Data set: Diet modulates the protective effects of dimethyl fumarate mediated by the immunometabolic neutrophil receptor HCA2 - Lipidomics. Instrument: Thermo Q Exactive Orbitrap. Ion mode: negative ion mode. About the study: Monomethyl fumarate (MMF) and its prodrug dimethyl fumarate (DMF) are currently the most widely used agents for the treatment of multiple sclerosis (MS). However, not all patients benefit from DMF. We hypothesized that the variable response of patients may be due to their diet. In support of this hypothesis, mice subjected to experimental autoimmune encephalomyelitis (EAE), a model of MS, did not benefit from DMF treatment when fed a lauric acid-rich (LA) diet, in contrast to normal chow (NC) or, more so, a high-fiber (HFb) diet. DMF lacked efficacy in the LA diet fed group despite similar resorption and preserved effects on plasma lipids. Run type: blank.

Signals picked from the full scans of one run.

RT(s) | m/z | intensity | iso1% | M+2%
1417 | 1000.811 | 9.5e4 | - | -
1417 | 772.884 | 4.6e4 | - | -
1417 | 1418.240 | 3.6e4 | - | -
1417 | 1191.763 | 2.9e4 | 77 | -
1419 | 986.794 | 1.2e5 | - | -
1419 | 728.861 | 1.1e5 | - | -
1419 | 1175.793 | 3.2e4 | - | -
1419 | 869.849 | 2.9e4 | - | -
1420 | 1013.814 | 5.8e4 | - | -
1420 | 755.880 | 5.4e4 | - | -
1420 | 730.858 | 4.9e4 | - | -
1420 | 840.872 | 4.4e4 | - | -
1420 | 1025.804 | 3.2e4 | - | -
1421 | 648.855 | 8.6e4 | - | -
1421 | 551.917 | 4.0e4 | - | -
1421 | 1093.791 | 3.4e4 | - | -
1423 | 835.856 | 3.9e4 | - | -
1423 | 1100.799 | 3.7e4 | - | -
1423 | 1154.926 | 3.6e4 | - | -
1424 | 701.102 | 8.5e4 | - | -
1424 | 1107.806 | 4.0e4 | - | -
1425 | 799.823 | 3.2e4 | - | -
1427 | 1408.736 | 3.2e4 | - | -
1427 | 898.830 | 3.0e4 | - | -
1428 | 512.879 | 5.2e4 | - | -
1428 | 889.829 | 3.1e4 | - | -
1428 | 1285.765 | 3.0e4 | - | -
1428 | 801.861 | 2.9e4 | - | -
1430 | 700.912 | 4.0e4 | - | -
1430 | 685.866 | 2.9e4 | - | -
1431 | 604.919 | 2.9e4 | - | -
1432 | 1446.266 | 4.1e4 | - | -
1432 | 1394.721 | 3.6e4 | - | -
1432 | 855.834 | 3.4e4 | - | -
1432 | 1476.721 | 3.0e4 | - | -
1432 | 1155.929 | 2.9e4 | - | -
1434 | 1136.785 | 6.8e4 | - | -
1434 | 453.926 | 2.9e4 | - | -
1435 | 1012.840 | 2.9e4 | - | -
1438 | 1340.748 | 3.8e4 | - | -
1441 | 752.905 | 1.1e5 | - | -
1441 | 901.851 | 5.0e4 | - | -
1441 | 798.846 | 4.6e4 | - | -
1441 | 564.937 | 4.0e4 | - | -
1441 | 851.093 | 3.7e4 | - | -
1441 | 808.880 | 3.1e4 | - | -
1442 | 1098.805 | 3.2e4 | - | -
1442 | 1192.755 | 3.1e4 | - | -
1442 | 1139.807 | 3.1e4 | - | -
1443 | 1122.767 | 6.7e4 | 34 | -
1443 | 973.052 | 5.8e4 | 31 | -
1443 | 690.881 | 5.2e4 | - | -
1443 | 1027.832 | 4.7e4 | - | -
1443 | 1082.811 | 4.2e4 | - | -
1443 | 808.364 | 3.1e4 | - | -
1443 | 1364.789 | 3.0e4 | - | -
1445 | 1190.755 | 5.6e4 | - | -
1445 | 1150.799 | 4.6e4 | 56 | -
1445 | 632.925 | 3.9e4 | - | -
1446 | 646.857 | 2.3e5 | - | -
1447 | 714.845 | 2.3e5 | - | -
1447 | 826.856 | 6.1e4 | - | -
1447 | 794.862 | 5.7e4 | - | -
1447 | 875.870 | 5.3e4 | - | -
1447 | 1066.807 | 4.8e4 | - | -
1447 | 903.844 | 3.6e4 | - | -
1447 | 944.854 | 3.0e4 | - | -
1447 | 789.845 | 3.0e4 | - | -
1449 | 1030.819 | 4.6e4 | - | -
1449 | 733.369 | 3.2e4 | - | -
1450 | 919.080 | 3.8e4 | - | -
1452 | 715.847 | 3.8e4 | - | -
1452 | 984.841 | 3.2e4 | - | -
1452 | 1070.795 | 3.2e4 | - | -
1453 | 758.868 | 7.1e4 | - | -
1453 | 1032.812 | 4.3e4 | 49 | -
1453 | 787.847 | 3.9e4 | - | -
1453 | 919.811 | 3.1e4 | - | -
1455 | 864.836 | 1.1e5 | - | -
1455 | 1204.772 | 4.9e4 | 36 | -
1455 | 848.865 | 4.1e4 | - | -
1455 | 937.836 | 4.0e4 | - | -
1455 | 918.890 | 3.8e4 | - | -
1455 | 987.068 | 3.7e4 | - | -
1455 | 1166.791 | 3.7e4 | - | -
1455 | 740.894 | 3.1e4 | - | -
1455 | 767.868 | 3.0e4 | - | -
1455 | 836.887 | 2.9e4 | - | -
1455 | 330.963 | 2.9e4 | - | -
1456 | 714.928 | 4.2e4 | - | -
1456 | 1041.040 | 3.8e4 | - | -
1456 | 768.900 | 3.5e4 | - | -
1457 | 697.888 | 4.6e4 | - | -
1457 | 647.860 | 3.1e4 | - | -
1457 | 1073.814 | 2.9e4 | - | -
1459 | 605.889 | 1.2e5 | - | -
1459 | 799.870 | 6.2e4 | - | -
1459 | 1272.760 | 4.2e4 | 64 | -
1462 | 850.820 | 1.6e5 | - | -
1462 | 828.850 | 4.0e4 | - | -
1462 | 821.841 | 3.6e4 | - | -
1462 | 1059.798 | 3.4e4 | - | -
1465 | 918.808 | 1.4e5 | - | -
1465 | 945.826 | 7.3e4 | - | -
1466 | 988.792 | 4.6e4 | - | -
1466 | 810.862 | 3.8e4 | - | -
1466 | 1418.239 | 3.7e4 | - | -
1466 | 923.823 | 3.1e4 | - | -
1470 | 920.805 | 6.1e4 | - | -
1470 | 1039.821 | 4.5e4 | - | -
1470 | 646.941 | 3.1e4 | - | -
1471 | 807.882 | 7.2e4 | - | -
1471 | 852.817 | 6.2e4 | - | -
1471 | 894.843 | 5.9e4 | - | -
1471 | 962.831 | 5.2e4 | - | -
1471 | 935.844 | 5.1e4 | - | -
1471 | 1175.792 | 3.0e4 | - | -
1473 | 867.857 | 5.8e4 | - | -
1473 | 970.828 | 4.3e4 | - | -
1473 | 1002.809 | 4.2e4 | - | -
1473 | 1112.821 | 3.2e4 | - | -
1476 | 1054.781 | 8.8e4 | - | -
1476 | 878.850 | 4.6e4 | - | -
1478 | 1071.821 | 4.3e4 | - | -
1480 | 1147.816 | 3.5e4 | - | -
1480 | 1005.825 | 3.1e4 | - | -
1481 | 877.839 | 7.5e4 | - | -
1481 | 1168.785 | 3.2e4 | - | -
1483 | 891.856 | 4.6e4 | - | -
1483 | 1217.777 | 3.8e4 | - | -
1484 | 1068.797 | 7.2e4 | - | -
1484 | 783.105 | 2.9e4 | - | -
1486 | 1003.832 | 5.7e4 | - | -
1486 | 1296.802 | 3.3e4 | - | -
1486 | 1207.794 | 2.9e4 | - | -
1487 | 1258.743 | 5.0e4 | - | -
1487 | 1138.784 | 3.0e4 | - | -
1487 | 1389.205 | 3.0e4 | - | -
1488 | 1124.767 | 3.4e4 | - | -
1488 | 1270.769 | 3.1e4 | - | -
1490 | 842.359 | 3.3e4 | - | -
1491 | 823.868 | 4.8e4 | - | -
1491 | 719.860 | 4.2e4 | - | -
1491 | 1362.176 | 3.3e4 | - | -
1494 | 905.065 | 8.2e4 | 28 | -
1494 | 1180.806 | 3.1e4 | - | -
1496 | 685.866 | 3.4e4 | - | -
1498 | 1105.813 | 4.6e4 | - | -
1498 | 1183.961 | 3.6e4 | - | -
1498 | 793.362 | 3.4e4 | - | -
1498 | 1390.209 | 2.8e4 | - | -
1499 | 1107.803 | 3.0e4 | - | -
1499 | 1309.771 | 2.8e4 | - | -
1500 | 1239.021 | 3.6e4 | - | -
1503 | 932.824 | 1.0e5 | - | -
1505 | 923.822 | 3.1e4 | - | -
1506 | 963.330 | 3.1e4 | - | -
1509 | 1138.785 | 3.6e4 | - | -
1510 | 1202.782 | 4.0e4 | - | -
1513 | 1223.025 | 3.0e4 | - | -
1514 | 1296.086 | 3.5e4 | - | -
1514 | 1269.774 | 3.0e4 | - | -
1516 | 1249.048 | 4.7e4 | - | -
1516 | 704.897 | 3.1e4 | - | -
1517 | 1184.960 | 3.2e4 | - | -
1520 | 862.848 | 4.4e4 | - | -
1520 | 1098.862 | 3.0e4 | - | -
1520 | 991.809 | 2.9e4 | - | -
1521 | 1173.800 | 3.2e4 | - | -
1521 | 1098.805 | 3.1e4 | - | -
1524 | 930.834 | 5.1e4 | - | -
1524 | 702.876 | 2.9e4 | - | -
1525 | 1108.893 | 4.2e4 | - | -
1525 | 1250.051 | 4.2e4 | - | -
1525 | 1267.053 | 3.3e4 | - | -
1525 | 1070.795 | 3.2e4 | - | -
1526 | 672.861 | 3.2e4 | - | -
1528 | 1418.239 | 3.2e4 | - | -
1528 | 1168.787 | 3.1e4 | - | -
1531 | 1100.797 | 3.3e4 | - | -
1531 | 1166.962 | 3.0e4 | - | -
1534 | 566.901 | 3.9e4 | - | -
1534 | 770.863 | 3.9e4 | - | -
1534 | 634.889 | 3.2e4 | - | -
1534 | 838.849 | 2.8e4 | - | -
1535 | 1128.897 | 3.7e4 | - | -
1536 | 774.799 | 2.9e4 | - | -
1538 | 1112.822 | 3.1e4 | - | -
1539 | 1193.991 | 5.3e4 | - | -
1539 | 1201.787 | 4.6e4 | - | -
1539 | 760.862 | 3.3e4 | - | -
1539 | 1001.813 | 3.0e4 | - | -
1541 | 1218.785 | 3.3e4 | - | -
1543 | 1182.959 | 3.7e4 | - | -
1544 | 1056.780 | 5.6e4 | - | -
1544 | 1333.144 | 3.6e4 | - | -
1544 | 1231.791 | 3.0e4 | - | -
1546 | 1277.080 | 4.4e4 | 101 | -
1546 | 1240.023 | 3.1e4 | - | -
1549 | 1306.114 | 3.8e4 | - | -
1549 | 1211.993 | 3.1e4 | 97 | -
1549 | 1109.896 | 3.1e4 | - | -
1549 | 1194.995 | 3.0e4 | - | -
1549 | 1361.174 | 2.9e4 | - | -
1550 | 1154.927 | 4.4e4 | - | -
1550 | 1039.818 | 3.0e4 | - | -
1553 | 1206.771 | 3.0e4 | - | -
1554 | 1283.789 | 3.4e4 | - | -
1554 | 1268.055 | 3.1e4 | - | -
1557 | 1095.819 | 4.0e4 | - | -
1560 | 1326.732 | 3.1e4 | - | -
1562 | 987.798 | 3.5e4 | - | -
1562 | 566.901 | 3.1e4 | - | -
1562 | 1408.735 | 3.0e4 | - | -
1565 | 1540.719 | 3.3e4 | - | -
1565 | 970.828 | 3.2e4 | - | -
1566 | 760.862 | 2.9e4 | - | -
1568 | 1175.790 | 2.9e4 | - | -
1569 | 1163.805 | 4.0e4 | - | -
1569 | 1305.112 | 3.5e4 | - | -
1569 | 840.791 | 3.0e4 | - | -
1571 | 1136.924 | 5.4e4 | 88 | 53
1571 | 1362.175 | 3.3e4 | - | -
1571 | 1082.810 | 2.9e4 | - | -
1572 | 1127.900 | 3.4e4 | - | -
1572 | 740.849 | 2.9e4 | - | -
1575 | 1112.822 | 2.9e4 | - | -
1577 | 1138.784 | 3.2e4 | - | -
1580 | 1202.781 | 3.3e4 | - | -
1580 | 987.068 | 3.2e4 | - | -
1581 | 1165.957 | 4.6e4 | - | -
1581 | 1139.808 | 3.2e4 | - | -
1581 | 987.797 | 2.8e4 | - | -
1583 | 1334.146 | 3.2e4 | - | -
1584 | 1105.813 | 4.0e4 | - | -
1584 | 1070.795 | 3.1e4 | - | -
1584 | 1390.207 | 3.1e4 | - | -
1584 | 1192.754 | 2.9e4 | - | -
1588 | 1168.785 | 3.0e4 | - | -
1590 | 1217.777 | 3.5e4 | - | -
1590 | 1173.800 | 3.0e4 | - | -
1591 | 1164.957 | 5.7e4 | - | -
1591 | 1109.896 | 3.6e4 | - | -
1592 | 1269.774 | 3.0e4 | - | -
1594 | 783.836 | 3.2e4 | - | -
1595 | 1285.762 | 3.0e4 | - | -
1599 | 828.850 | 3.3e4 | - | -
1600 | 706.811 | 2.9e4 | - | -
1602 | 1095.819 | 3.6e4 | - | -
1606 | 1270.769 | 2.9e4 | - | -
1606 | 993.805 | 2.9e4 | - | -
1606 | 480.954 | 2.9e4 | - | -
1608 | 1124.768 | 3.1e4 | - | -
1608 | 808.838 | 2.9e4 | - | -
1610 | 1218.784 | 3.3e4 | - | -
1610 | 1163.805 | 3.3e4 | - | -
1610 | 1156.928 | 2.9e4 | - | -
1611 | 702.877 | 3.8e4 | - | -
1614 | 964.824 | 3.5e4 | - | -
1615 | 1296.804 | 4.7e4 | - | -
1621 | 1059.798 | 2.9e4 | - | -
1629 | 1192.988 | 5.2e4 | - | -
1629 | 1155.930 | 4.0e4 | - | -
1630 | 1221.017 | 5.1e4 | 102 | 61
1633 | 1139.808 | 3.0e4 | - | -
1633 | 1390.209 | 2.9e4 | - | -
1634 | 1042.807 | 3.0e4 | - | -
1637 | 1037.826 | 5.1e4 | 52 | -
1637 | 959.844 | 4.3e4 | - | -
1637 | 1082.810 | 3.3e4 | - | -
1637 | 1239.021 | 2.9e4 | - | -
1644 | 1269.774 | 3.3e4 | - | -
1645 | 1364.790 | 3.2e4 | - | -
1645 | 750.462 | 2.9e4 | - | -
1646 | 828.850 | 2.8e4 | - | -
1648 | 715.848 | 3.1e4 | - | -
1652 | 1326.731 | 3.0e4 | - | -
1654 | 851.822 | 2.9e4 | - | -
1656 | 1408.735 | 3.3e4 | - | -
1656 | 1231.788 | 3.1e4 | - | -
1656 | 1150.796 | 2.9e4 | - | -
1656 | 787.847 | 2.9e4 | - | -
1657 | 970.826 | 2.9e4 | - | -
1659 | 1202.785 | 3.1e4 | - | -
1659 | 817.557 | 2.9e4 | 63 | -
1666 | 1333.143 | 2.9e4 | - | -
1668 | 1095.818 | 3.0e4 | - | -
1668 | 1269.772 | 2.9e4 | - | -
1669 | 923.823 | 3.3e4 | - | -
1669 | 1098.805 | 2.9e4 | - | -
1670 | 1030.819 | 3.8e4 | - | -
1672 | 1126.896 | 4.0e4 | - | -
1672 | 1022.796 | 3.3e4 | - | -
1672 | 1352.766 | 3.0e4 | - | -
1676 | 731.883 | 5.4e4 | - | -
1676 | 801.862 | 2.9e4 | - | -
1677 | 888.598 | 4.0e4 | 59 | -
1677 | 480.954 | 3.1e4 | - | -
1679 | 1362.177 | 3.0e4 | - | -
1680 | 1340.747 | 3.6e4 | - | -
1681 | 760.861 | 3.6e4 | - | -
1684 | 1100.800 | 3.0e4 | - | -
1687 | 1173.802 | 3.9e4 | - | -
1691 | 1215.803 | 3.2e4 | - | -
1692 | 1540.723 | 3.7e4 | - | -
1693 | 1337.759 | 3.1e4 | - | -
1695 | 1210.991 | 3.4e4 | - | -
1697 | 1039.817 | 3.3e4 | - | -
1697 | 1098.866 | 2.9e4 | - | -
1699 | 1124.766 | 3.0e4 | - | -
1700 | 1326.732 | 3.2e4 | - | -
1702 | 1283.787 | 3.4e4 | - | -
1704 | 1134.792 | 3.6e4 | - | -
1704 | 1295.084 | 2.9e4 | - | -
1705 | 780.877 | 2.9e4 | - | -
1707 | 1217.778 | 3.4e4 | 82 | -
1712 | 634.889 | 2.8e4 | - | -
1718 | 1194.994 | 3.9e4 | - | -
1718 | 1147.816 | 3.4e4 | - | -
1719 | 1364.792 | 3.0e4 | - | -
1719 | 919.810 | 2.9e4 | - | -
1719 | 944.661 | 2.9e4 | - | -
1722 | 1251.054 | 3.1e4 | - | -
1726 | 1554.738 | 3.2e4 | - | -
1739 | 1211.994 | 3.0e4 | - | -
1741 | 718.480 | 4.0e4 | 53 | -
1741 | 1098.804 | 3.2e4 | - | -
1755 | 787.847 | 3.2e4 | - | -
1758 | 1095.817 | 2.9e4 | - | -
1761 | 1134.796 | 3.1e4 | - | -
1761 | 1340.746 | 3.0e4 | - | -
1761 | 987.797 | 2.9e4 | - | -
1762 | 1418.242 | 3.0e4 | - | -
1767 | 1231.790 | 3.0e4 | - | -
1767 | 1218.785 | 2.9e4 | - | -
1767 | 1124.768 | 2.8e4 | - | -
1773 | 566.901 | 3.1e4 | - | -
1776 | 667.371 | 2.9e4 | - | -
1776 | 1540.722 | 2.9e4 | - | -
1777 | 1554.735 | 4.0e4 | - | -
1783 | 827.586 | 3.5e4 | - | -
1783 | 1269.769 | 3.3e4 | 111 | -
1783 | 1138.928 | 3.1e4 | - | -
1784 | 889.601 | 3.1e4 | - | -
1784 | 896.837 | 3.1e4 | - | -
1784 | 1223.025 | 3.0e4 | - | -
1786 | 828.849 | 3.3e4 | - | -
1786 | 1138.785 | 3.0e4 | - | -
1786 | 1027.831 | 3.0e4 | - | -
1787 | 1071.821 | 3.4e4 | 68 | -
1794 | 1408.733 | 2.9e4 | - | -
1804 | 1070.795 | 3.2e4 | - | -
1807 | 594.883 | 3.1e4 | - | -
1810 | 1030.818 | 3.9e4 | - | -
1810 | 783.836 | 2.9e4 | - | -
1815 | 1022.798 | 2.9e4 | - | -
1817 | 1223.025 | 3.1e4 | - | -
1817 | 1098.806 | 2.9e4 | - | -
1818 | 1127.899 | 2.8e4 | 87 | -
1821 | 1095.819 | 2.9e4 | - | -
1828 | 1098.803 | 2.9e4 | - | -
1828 | 828.849 | 2.8e4 | - | -
1833 | 1082.811 | 3.2e4 | - | -
1833 | 1217.777 | 3.1e4 | - | -
1836 | 855.617 | 3.1e4 | - | -
1836 | 851.093 | 3.1e4 | - | -
1842 | 976.766 | 3.2e4 | - | -
1845 | 756.504 | 3.4e4 | - | -
1845 | 1326.734 | 3.2e4 | - | -
1845 | 1051.777 | 3.1e4 | - | -
1846 | 502.845 | 3.6e4 | - | -
1846 | 1173.803 | 2.9e4 | - | -
1849 | 1540.720 | 3.4e4 | - | -
1849 | 1114.734 | 2.9e4 | - | -
1850 | 732.460 | 1.2e5 | - | -
1850 | 910.772 | 3.9e4 | - | -
1850 | 812.603 | 3.3e4 | - | -
1850 | 1030.818 | 3.0e4 | - | -
1850 | 902.838 | 3.0e4 | - | -
1851 | 647.861 | 3.0e4 | - | -
1854 | 690.413 | 3.7e4 | - | -
1854 | 483.797 | 3.4e4 | - | -
1857 | 1340.748 | 3.3e4 | - | -
1866 | 1201.786 | 4.2e4 | - | -
1866 | 821.841 | 3.1e4 | - | -
1869 | 1337.758 | 3.1e4 | - | -
1870 | 916.630 | 3.4e4 | - | -
1873 | 1032.812 | 3.6e4 | - | -
1873 | 1046.748 | 3.5e4 | - | -
1873 | 1175.791 | 3.3e4 | - | -
1873 | 1002.809 | 2.9e4 | - | -
1873 | 987.068 | 2.9e4 | - | -
1883 | 634.889 | 3.1e4 | - | -
1884 | 672.411 | 4.3e4 | 50 | -
1892 | 842.785 | 3.4e4 | - | -
1894 | 1305.112 | 3.4e4 | 86 | -
1894 | 855.835 | 3.2e4 | - | -
1894 | 1147.815 | 3.0e4 | - | -
1894 | 1333.144 | 2.8e4 | 80 | -
1895 | 1105.813 | 2.8e4 | - | -
